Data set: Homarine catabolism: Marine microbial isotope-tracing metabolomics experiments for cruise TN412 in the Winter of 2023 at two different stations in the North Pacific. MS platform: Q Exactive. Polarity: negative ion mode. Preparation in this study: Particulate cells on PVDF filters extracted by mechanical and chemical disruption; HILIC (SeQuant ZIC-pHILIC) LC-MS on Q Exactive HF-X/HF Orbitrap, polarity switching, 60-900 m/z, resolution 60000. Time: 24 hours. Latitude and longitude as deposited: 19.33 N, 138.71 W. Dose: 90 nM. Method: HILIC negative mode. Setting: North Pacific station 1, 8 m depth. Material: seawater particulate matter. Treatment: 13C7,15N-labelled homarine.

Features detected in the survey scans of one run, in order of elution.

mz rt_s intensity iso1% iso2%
93.045 262 6.8e4 - -
95.024 262 5.5e4 - -
147.067 262 5.4e4 - -
222.970 263 3.3e4 - -
184.007 265 4.5e4 - -
112.984 265 3.3e4 - -
281.249 265 2.3e4 - -
114.935 266 7.2e4 - -
61.003 267 6.1e4 - -
130.040 273 8.2e4 - -
157.051 273 6.4e4 - -
118.040 273 6.0e4 - -
61.115 274 1.6e5 - -
120.056 274 1.0e5 - -
114.935 274 6.4e4 - -
160.972 274 4.8e4 - -
171.067 274 4.7e4 - -
65.997 274 4.7e4 - -
311.169 274 4.4e4 - -
162.067 274 3.6e4 - -
122.035 274 3.0e4 - -
61.017 274 7.4e4 - -
61.027 275 7.5e4 - -
172.957 275 3.1e4 - -
244.906 276 3.2e4 - -
214.080 279 1.9e5 - -
82.029 279 1.4e5 - -
95.024 279 9.9e4 - -
222.970 279 2.7e4 - -
110.975 280 1.3e5 - -
210.059 281 2.2e5 - -
417.976 281 3.4e4 - -
112.984 281 3.2e4 - -
221.155 282 3.6e4 - -
61.027 283 8.1e4 - -
115.003 283 4.1e4 - -
184.007 284 6.0e4 - -
84.950 285 1.4e5 - -
61.017 286 7.3e4 - -
211.278 286 4.3e4 - -
114.935 286 1.1e5 - -
249.970 287 1.8e5 - -
141.001 287 1.2e5 - -
120.056 288 1.7e5 - -
95.024 288 1.1e5 - -
111.019 288 7.0e4 - -
80.916 288 4.9e4 - -
61.115 289 1.8e5 - -
212.875 289 4.6e4 - -
206.163 289 4.3e4 - -
95.975 290 4.7e4 - -
226.970 290 3.2e4 - -
71.013 291 4.5e4 - -
135.970 293 5.9e4 - -
212.132 293 5.5e4 - -
238.128 293 5.1e4 - -
148.112 293 4.9e4 - -
239.113 293 3.8e4 - -
146.024 294 5.3e4 - -
122.024 294 2.4e4 - -
95.979 295 1.2e5 - -
272.019 295 5.4e4 - -
155.001 296 1.1e5 - -
194.906 296 5.9e4 - -
212.018 297 6.3e4 - -
146.097 297 3.0e4 - -
61.017 299 8.7e4 - -
473.283 300 6.3e4 - -
325.185 300 3.1e4 - -
112.984 301 4.4e4 - -
79.956 301 3.9e4 - -
212.134 301 3.8e4 - -
80.916 303 2.8e4 - -
336.328 305 8.1e4 - -
87.008 305 6.5e4 - -
172.957 306 4.0e4 - -
107.035 307 2.2e5 - -
91.029 307 1.7e5 - -
61.002 307 1.6e5 - -
103.039 307 1.2e5 - -
115.003 308 3.2e4 - -
109.040 309 2.3e5 - -
82.040 309 1.8e5 - -
92.024 309 1.1e5 - -
83.035 309 7.7e4 - -
82.029 309 6.9e4 - -
105.045 309 6.6e4 - -
134.035 309 6.0e4 - -
81.045 309 5.0e4 - -
157.051 309 3.4e4 - -
114.935 310 8.5e4 - -
61.027 310 7.8e4 - -
135.043 310 4.7e4 - -
311.169 310 3.5e4 - -
239.140 311 7.8e4 - -
204.913 311 4.8e4 - -
61.017 315 7.6e4 - -
473.283 315 5.6e4 - -
61.008 317 4.2e4 - -
154.087 318 6.9e4 - -
134.046 319 2.3e5 - -
61.003 319 1.1e5 - -
115.039 320 1.3e5 - -
101.980 320 4.2e4 - -
84.950 320 3.6e4 - -
250.036 320 3.5e4 - -
204.913 321 4.2e4 - -
74.990 322 7.2e4 - -
212.875 322 4.1e4 - -
61.027 323 8.3e4 - -
114.935 323 8.0e4 - -
61.036 325 6.9e4 - -
152.034 325 2.6e4 - -
83.024 326 1.4e5 - -
94.029 326 4.4e4 - -
72.992 328 4.9e4 - -
227.202 328 3.4e4 - -
146.024 330 4.4e4 - -
214.080 330 1.7e5 - -
61.002 331 1.2e5 - -
311.169 332 5.0e4 - -
112.984 334 4.3e4 - -
78.918 335 3.0e4 - -
107.035 336 1.9e5 - -
103.998 336 5.9e4 - -
172.957 336 4.9e4 - -
135.035 336 2.5e4 - -
124.034 336 2.4e4 - -
79.956 337 3.9e4 - -
123.989 338 2.7e4 - -
207.066 339 1.2e5 - -
144.974 339 5.9e4 - -
95.975 340 4.0e4 - -
129.055 342 4.6e4 - -
80.916 342 3.9e4 - -
339.904 343 8.2e4 - -
163.076 343 3.4e4 - -
214.082 343 1.6e5 - -
101.980 343 4.7e4 - -
109.040 344 7.6e4 - -
91.029 344 5.8e4 - -
221.154 344 4.3e4 - -
199.170 345 6.5e4 - -
227.202 345 3.2e4 - -
93.033 346 2.6e5 - -
84.008 346 9.3e4 - -
61.017 347 7.5e4 - -
222.970 350 2.6e4 - -
226.961 351 3.0e4 - -
206.163 352 3.3e4 - -
215.009 352 3.2e4 - -
114.935 353 1.1e5 - -
61.027 353 7.4e4 - -
311.169 353 3.7e4 - -
144.975 354 3.3e4 - -
61.002 355 2.2e5 - -
252.930 355 6.3e4 - -
273.917 355 4.4e4 - -
61.004 356 5.5e4 - -
146.024 356 5.6e4 - -
283.630 357 4.6e4 - -
123.989 357 3.0e4 - -
61.978 358 6.2e4 - -
62.984 359 1.3e5 - -
161.913 362 9.0e4 - -
207.945 362 6.7e4 - -
212.132 362 5.5e4 - -
129.018 363 4.8e4 - -
171.138 364 5.4e4 - -
151.039 364 5.2e4 - -
61.027 367 7.0e4 - -
226.959 369 3.6e4 - -
61.002 371 1.2e5 - -
106.040 372 2.6e5 - -
107.035 372 6.7e4 - -
91.029 372 4.5e4 - -
61.027 373 7.9e4 - -
249.045 373 2.5e4 - -
312.011 374 3.9e4 - -
91.039 375 8.4e4 - -
157.012 375 3.7e4 - -
114.935 376 7.9e4 - -
72.992 376 5.6e4 - -
221.154 377 4.2e4 - -
334.897 377 4.0e4 - -
194.905 377 2.5e4 - -
143.057 378 4.9e4 - -
244.906 378 3.1e4 - -
112.984 379 3.5e4 - -
95.975 379 2.8e4 - -
293.176 380 5.8e4 - -
151.039 380 4.1e4 - -
144.060 381 1.4e5 - -
325.185 383 3.4e4 - -
114.935 384 8.2e4 - -
79.956 384 2.9e4 - -
290.018 385 4.6e4 - -
124.039 385 3.0e4 - -
172.007 385 2.7e4 - -
250.037 386 3.2e4 - -
227.202 388 2.8e4 - -
82.953 389 6.9e4 - -
91.029 389 4.9e4 - -
71.013 389 2.8e5 - -
111.019 392 6.3e4 - -
239.113 392 3.7e4 - -
157.011 392 3.5e4 - -
82.960 393 3.2e4 - -
107.035 394 5.4e4 - -
80.916 394 4.0e4 - -
212.876 394 3.7e4 - -
211.278 396 3.2e4 - -
115.075 397 2.2e5 - -
79.956 397 3.7e4 - -
135.970 398 7.1e4 - -
61.027 399 7.8e4 - -
207.066 399 6.4e4 - -
62.012 400 5.0e4 - -
61.002 402 1.8e5 - -
283.629 402 4.2e4 - -
214.081 405 1.4e5 - -
91.029 405 9.8e4 - -
400.868 405 4.6e4 - -
154.947 405 3.5e4 - -
212.133 406 4.3e4 - -
96.959 408 8.9e4 - -
61.017 409 6.5e4 - -
144.974 410 5.5e4 - -
61.010 410 3.8e4 - -
239.113 410 3.0e4 - -
164.071 410 2.4e4 - -
72.992 411 3.6e4 - -
238.128 412 6.4e4 - -
204.913 412 4.9e4 - -
76.969 413 2.5e5 - -
172.121 413 4.7e4 - -
101.980 413 3.7e4 - -
154.947 414 3.7e4 - -
222.970 416 2.9e4 - -
114.935 418 5.8e4 - -
221.155 418 2.9e4 - -
61.027 422 8.3e4 - -
226.952 422 3.5e4 - -
87.008 423 4.9e4 - -
114.935 424 8.8e4 - -
417.976 424 2.4e4 - -
199.170 425 4.2e4 - -
134.972 425 2.7e4 - -
61.027 426 7.4e4 - -
79.956 430 6.3e4 - -
154.947 430 3.7e4 - -
61.115 432 1.8e5 - -
83.024 432 1.5e5 - -
91.029 432 5.7e4 - -
112.984 432 4.0e4 - -
106.040 433 2.5e5 - -
100.985 433 2.4e5 - -
82.953 433 4.4e4 - -
116.933 434 2.7e4 - -
151.039 435 4.1e4 - -
144.974 435 3.9e4 - -
172.991 435 3.8e4 - -
61.004 437 6.1e4 - -
132.056 437 8.3e4 - -
61.002 438 1.7e5 - -
154.087 438 4.2e4 - -
152.035 438 4.0e4 - -
400.869 439 4.0e4 - -
129.055 440 4.5e4 - -
83.024 441 2.1e5 - -
107.035 441 1.7e5 - -
109.040 441 1.6e5 - -
91.029 441 1.1e5 - -
91.029 443 4.4e4 - -
101.023 443 3.8e4 - -
137.940 446 1.5e5 - -
61.010 446 4.3e4 - -
61.027 447 7.8e4 - -
100.985 448 2.5e5 - -
400.868 448 5.2e4 - -
199.170 448 4.7e4 - -
72.992 448 3.6e4 - -
226.951 448 3.4e4 - -
93.017 448 3.0e4 - -
116.933 449 2.7e4 - -
171.138 449 4.7e4 - -
211.279 449 3.1e4 - -
61.027 450 8.0e4 - -
123.901 451 3.3e4 - -
100.984 452 1.9e5 - -
109.941 452 4.5e4 - -
140.985 453 4.6e4 - -
61.036 454 7.5e4 - -
114.935 454 5.4e4 - -
61.005 455 4.4e4 - -
78.918 455 3.0e4 - -
239.113 458 2.5e4 - -
81.045 460 9.5e4 - -
110.035 460 8.8e4 - -
74.023 460 3.0e4 - -
91.029 461 2.5e5 - -
65.013 461 1.4e5 - -
82.040 461 1.2e5 - -
82.029 461 9.5e4 - -
108.056 461 3.7e4 - -
132.056 461 2.2e5 - -
92.024 461 1.5e5 - -
105.045 461 1.4e5 - -
171.067 461 1.4e5 - -
120.056 461 1.3e5 - -
145.051 461 1.2e5 - -
131.035 461 1.1e5 - -
130.040 461 9.6e4 - -
118.040 461 8.9e4 - -
150.066 461 8.7e4 - -
121.051 461 8.4e4 - -
159.066 461 8.0e4 - -
163.061 461 6.8e4 - -
148.051 461 6.6e4 - -
134.035 461 4.7e4 - -
250.037 461 4.3e4 - -
221.154 461 3.7e4 - -
130.086 462 3.6e4 - -
128.034 463 3.4e4 - -
137.035 463 2.5e4 - -
71.013 464 5.2e4 - -
92.049 466 1.4e5 - -
101.980 467 4.7e4 - -
214.080 468 2.0e5 - -
93.033 469 2.6e5 - -
214.082 469 1.9e5 - -
244.906 469 3.5e4 - -
141.001 470 1.4e5 - -
148.112 470 5.1e4 - -
336.328 470 4.1e4 - -
79.956 470 3.9e4 - -
212.133 471 5.9e4 - -
184.007 471 5.5e4 - -
293.176 471 4.7e4 - -
87.008 471 4.2e4 - -
228.070 471 3.6e4 - -
124.047 472 3.4e4 - -
210.059 473 1.7e5 - -
212.876 473 4.2e4 - -
211.279 473 3.4e4 - -
226.951 473 3.4e4 - -
294.904 473 2.0e5 - -
400.868 473 2.0e5 - -
334.897 473 1.8e5 - -
61.004 473 8.0e4 - -
112.998 473 5.6e4 - -
112.984 473 5.0e4 - -
167.057 474 1.6e5 - -
61.017 474 1.5e5 - -
102.055 474 1.2e5 - -
212.131 474 5.8e4 - -
115.039 474 5.3e4 - -
151.039 475 5.8e4 - -
204.913 475 4.7e4 - -
283.629 475 4.7e4 - -
129.055 475 3.5e4 - -
61.027 476 8.4e4 - -
157.011 476 5.0e4 - -
115.003 476 3.4e4 - -
124.001 476 2.8e4 - -
101.023 477 4.7e4 - -
111.019 477 3.7e4 - -
170.996 480 1.1e5 - -
82.029 480 8.9e4 - -
199.170 480 4.4e4 - -
109.040 481 1.9e5 - -
107.035 481 1.6e5 - -
91.029 481 1.6e5 - -
82.040 481 1.1e5 - -
132.056 481 1.1e5 - -
86.024 481 7.0e4 - -
92.024 481 6.3e4 - -
120.056 481 6.3e4 - -
123.055 481 4.3e4 - -
137.035 481 4.0e4 - -
163.061 482 4.3e4 - -
121.051 482 4.0e4 - -
178.072 483 7.9e4 - -
96.969 483 3.6e4 - -
169.098 484 2.0e5 - -
88.987 484 2.0e5 - -
116.071 485 8.1e4 - -
72.992 486 3.8e4 - -
119.034 487 3.1e4 - -
250.037 488 6.7e4 - -
61.001 489 2.3e5 - -
161.045 489 4.6e4 - -
114.935 489 4.2e4 - -
87.008 489 3.2e4 - -
82.040 490 4.0e4 - -
112.984 490 2.8e4 - -
473.283 490 2.6e4 - -
121.028 491 1.3e5 - -
164.035 491 3.5e4 - -
107.035 494 1.8e5 - -
